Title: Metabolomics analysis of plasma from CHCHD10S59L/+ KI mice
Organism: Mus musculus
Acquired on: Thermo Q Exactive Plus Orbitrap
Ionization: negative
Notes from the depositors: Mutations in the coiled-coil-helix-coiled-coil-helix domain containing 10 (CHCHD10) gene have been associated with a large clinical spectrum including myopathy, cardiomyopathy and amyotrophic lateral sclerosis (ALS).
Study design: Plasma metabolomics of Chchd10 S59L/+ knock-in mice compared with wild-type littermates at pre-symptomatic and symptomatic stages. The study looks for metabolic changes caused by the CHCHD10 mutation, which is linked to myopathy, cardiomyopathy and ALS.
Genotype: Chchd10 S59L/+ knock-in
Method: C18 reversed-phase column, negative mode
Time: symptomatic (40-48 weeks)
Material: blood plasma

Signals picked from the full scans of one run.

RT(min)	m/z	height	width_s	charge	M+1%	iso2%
14.37	395.278	6.4e5	2	1	21	-
14.37	622.374	2.0e5	7	-	-	-
14.37	840.313	3.6e5	5	-	-	-
14.37	256.156	2.6e5	8	-	-	-
14.38	773.329	3.0e5	6	1	38	-
14.38	377.273	5.0e5	48	1	30	-
14.38	571.371	3.7e5	6	1	15	-
14.38	706.344	2.0e5	5	-	-	-
14.38	655.312	1.9e5	5	1	49	-
14.39	560.331	1.9e5	5	-	-	-
14.39	558.334	5.1e5	5	-	-	-
14.39	638.357	4.2e5	6	-	-	-
14.39	384.162	3.7e5	7	-	-	-
14.39	640.293	3.3e5	6	1	42	-
14.40	508.341	6.5e5	6	1	29	-
14.41	401.310	2.3e5	18	-	-	-
14.41	657.141	2.1e5	5	-	-	-
14.41	454.183	1.9e5	3	-	-	-
14.42	589.154	5.3e5	4	-	-	-
14.42	595.171	3.4e5	4	-	-	-
14.42	353.164	2.9e5	3	1	25	-
14.42	437.201	2.6e5	4	1	24	16
14.42	610.392	2.6e5	2	1	47	-
14.42	527.183	6.6e5	3	1	23	-
14.42	521.166	6.0e5	4	1	21	-
14.42	737.419	1.8e5	3	-	-	-
14.42	385.191	1.2e6	3	1	23	-
14.42	459.196	1.2e6	3	1	19	-
14.42	305.249	5.5e5	3	1	22	-
14.42	533.456	4.2e5	1	1	33	-
14.42	601.444	3.9e5	2	1	33	-
14.42	663.414	2.9e5	2	1	54	18
14.42	669.431	2.9e5	3	1	35	-
14.42	341.270	2.8e5	2	1	20	-
14.42	595.426	2.5e5	2	1	49	-
14.42	301.239	1.8e5	3	-	-	-
14.43	453.179	8.6e5	3	-	-	-
14.43	403.164	4.2e5	4	-	-	-
14.44	663.159	2.6e5	4	1	28	-
14.44	400.156	2.5e5	5	1	23	-
14.44	442.167	3.9e5	6	-	-	-
14.45	117.918	1.2e6	1	-	-	-
14.45	399.255	5.2e5	2	1	33	-
14.45	447.333	3.4e5	2	1	27	20
14.46	375.255	6.4e5	3	1	29	-
14.46	402.302	4.2e5	2	1	33	-
14.46	329.249	3.9e5	3	1	25	-
14.49	100.932	2.7e5	6	-	-	-
14.49	242.176	3.9e5	3	1	22	-
14.49	281.143	2.4e5	11	-	-	-
14.51	678.436	2.4e5	5	1	49	-
14.51	840.313	2.4e5	7	-	-	-
14.51	372.902	2.3e5	8	-	-	-
14.51	766.309	2.0e5	7	1	34	-
14.52	351.255	1.0e6	2	1	24	-
14.52	114.933	6.6e5	8	-	-	-
14.52	704.452	3.9e5	5	1	53	10
14.52	698.321	2.7e5	6	-	-	-
14.52	337.239	2.5e5	2	1	26	-
14.52	394.333	1.8e5	5	-	-	-
14.52	508.877	2.3e5	8	-	-	-
14.53	100.925	4.5e5	4	-	-	-
14.53	305.249	4.2e5	3	1	22	-
14.53	100.932	2.1e5	2	-	-	-
14.54	173.925	3.9e5	5	-	-	-
14.54	498.931	7.7e5	11	1	12	-
14.54	595.382	3.9e5	12	-	-	-
14.54	710.462	2.2e5	4	1	36	-
14.54	576.864	1.9e5	5	-	-	-
14.54	499.365	1.9e5	2	1	31	-
14.55	118.926	4.1e5	76	-	-	-
14.55	662.366	2.4e5	6	-	-	-
14.55	650.869	3.2e5	8	-	-	-
14.55	186.113	3.1e5	3	-	-	-
14.55	453.272	3.1e5	3	1	26	-
14.55	115.907	2.3e5	3	-	-	-
14.55	718.857	2.2e5	7	-	-	-
14.56	594.378	1.2e6	12	-	-	-
14.57	736.139	5.9e5	58	-	-	-
14.57	724.442	3.6e5	7	1	31	-
14.58	184.915	3.4e5	51	-	-	-
14.58	429.180	4.7e5	3	1	26	42
14.58	468.183	3.6e5	4	-	-	-
14.58	721.463	2.2e5	2	1	46	-
14.58	463.217	1.9e5	3	1	27	-
14.59	553.199	7.3e5	3	1	26	-
14.59	327.255	4.7e5	2	1	22	-
14.59	653.475	4.6e5	2	1	41	-
14.59	621.187	4.0e5	3	1	25	-
14.59	585.487	3.5e5	2	1	28	-
14.59	715.445	2.6e5	2	-	-	-
14.59	563.505	2.4e5	2	1	39	-
14.59	647.457	2.3e5	2	1	39	-
14.59	547.182	5.8e5	4	1	25	-
14.59	426.172	2.7e5	3	1	30	-
14.59	689.175	2.5e5	3	1	30	-
14.59	395.229	1.9e5	3	1	29	-
14.59	783.433	1.8e5	2	1	37	-
14.60	479.195	8.2e5	3	1	25	-
14.60	615.170	4.1e5	5	1	30	-
14.60	355.265	3.1e5	2	1	29	-
14.60	751.144	2.0e5	6	-	-	-
14.61	683.158	2.3e5	5	-	-	-
14.62	760.439	2.0e5	5	-	-	-
14.62	410.177	3.0e5	6	-	-	-
14.62	692.452	1.1e6	6	1	38	-
14.62	599.374	2.1e5	2	1	40	-
14.63	428.317	2.0e5	3	-	-	-
14.63	513.428	1.9e5	3	1	37	-
14.65	447.349	2.0e5	3	-	-	-
14.65	429.155	2.9e5	14	-	-	-
14.66	295.175	4.8e5	22	-	-	-
14.67	331.265	2.8e5	3	1	34	-
14.67	361.167	1.0e6	20	1	21	-
14.67	342.873	2.0e5	19	-	-	-
14.68	100.925	5.2e5	23	-	-	-
14.68	737.142	3.4e5	39	-	-	-
14.68	146.997	2.1e5	6	-	-	-
14.73	114.933	6.8e5	11	-	-	-
14.73	114.989	2.1e5	16	-	-	-
14.74	754.489	3.7e5	7	-	-	-
14.75	832.536	2.5e5	14	-	-	-
14.75	866.578	1.9e5	19	-	-	-
14.77	582.378	6.4e5	13	1	38	-
14.77	395.242	1.8e5	3	1	20	-
14.77	327.255	8.8e5	3	1	22	-
14.79	313.239	8.2e5	3	1	22	-
14.80	834.552	6.1e5	5	1	49	16
14.80	307.265	2.3e5	6	-	-	-
14.81	114.989	1.9e5	2	-	-	-
14.81	97.930	2.4e5	57	-	-	-
14.83	114.933	6.1e5	3	-	-	-
14.83	467.287	2.0e5	3	1	36	-
14.85	433.334	2.9e5	3	1	32	-
14.85	850.546	2.1e5	10	-	-	-
14.88	114.989	1.8e5	3	-	-	-
14.88	104.953	2.1e5	32	-	-	-
14.92	353.270	4.9e5	3	1	24	-
14.93	830.521	3.4e5	8	-	-	-
14.93	465.305	5.7e5	25	-	-	-
14.94	339.254	2.3e5	3	1	27	-
14.94	355.322	9.8e5	3	1	24	-
14.95	145.923	3.2e5	25	-	-	-
14.95	423.310	1.9e5	2	-	-	-
14.95	858.553	1.9e5	7	-	-	-
14.95	831.524	1.8e5	7	-	-	-
14.95	328.904	2.4e5	43	-	-	-
14.95	466.308	2.0e5	14	-	-	-
14.95	114.989	2.0e5	8	-	-	-
14.95	100.925	5.1e5	15	-	-	-
14.97	134.894	2.4e5	25	-	-	-
14.99	114.933	6.6e5	17	-	-	-
15.01	835.556	6.5e5	6	-	-	-
15.01	173.925	4.8e5	25	-	-	-
15.02	712.840	2.0e5	9	-	-	-
15.02	718.857	4.2e5	16	1	14	-
15.02	724.874	2.7e5	13	1	14	-
15.03	786.844	2.2e5	16	1	24	-
15.04	856.536	2.0e5	11	-	-	-
15.05	753.160	2.3e5	5	-	-	-
15.06	413.223	6.9e5	4	1	22	-
15.06	419.240	8.9e5	3	1	22	-
15.06	487.227	5.9e5	3	1	25	-
15.06	481.210	4.4e5	5	-	-	-
15.06	623.202	3.2e5	4	-	-	-
15.06	412.193	2.7e5	6	1	33	-
15.06	329.270	1.9e5	3	-	-	-
15.07	470.198	4.6e5	4	1	27	-
15.07	515.122	4.5e5	12	1	20	-
15.07	617.185	4.4e5	5	1	30	-
15.07	428.188	3.3e5	3	1	36	-
15.07	691.190	3.1e5	4	1	24	-
15.07	759.177	1.9e5	4	-	-	-
15.07	102.956	4.8e5	95	-	-	-
15.07	84.989	2.7e5	74	-	-	-
15.07	666.455	2.5e5	2	1	48	-
15.07	381.196	2.1e5	3	-	-	-
15.08	549.198	5.0e5	4	1	27	-
15.08	685.173	3.2e5	5	1	27	-
15.08	114.989	2.0e5	5	-	-	-
15.08	583.110	1.7e5	12	-	-	-
15.08	555.215	5.5e5	4	-	-	-
15.08	431.195	4.3e5	3	1	19	33
15.09	448.138	5.6e5	14	-	-	-
15.10	100.932	6.1e5	2	-	-	-
15.11	375.294	4.3e5	6	1	29	-
15.12	429.214	2.0e5	4	1	37	-
15.13	568.363	1.1e6	19	-	-	-
15.13	114.933	5.6e5	3	-	-	-
15.13	596.394	4.1e5	10	-	-	-
15.14	359.190	3.0e5	19	1	23	-
15.15	636.350	2.2e5	15	-	-	-
15.16	569.366	3.6e5	15	-	-	-
15.18	114.989	2.4e5	9	-	-	-
15.18	101.023	1.9e5	40	-	-	-
15.19	309.280	4.3e5	3	1	33	-
15.20	114.933	5.9e5	5	-	-	-
15.20	409.206	2.1e5	1	-	-	-
15.21	89.023	7.9e5	57	-	-	-
15.23	860.567	6.0e5	7	1	46	-
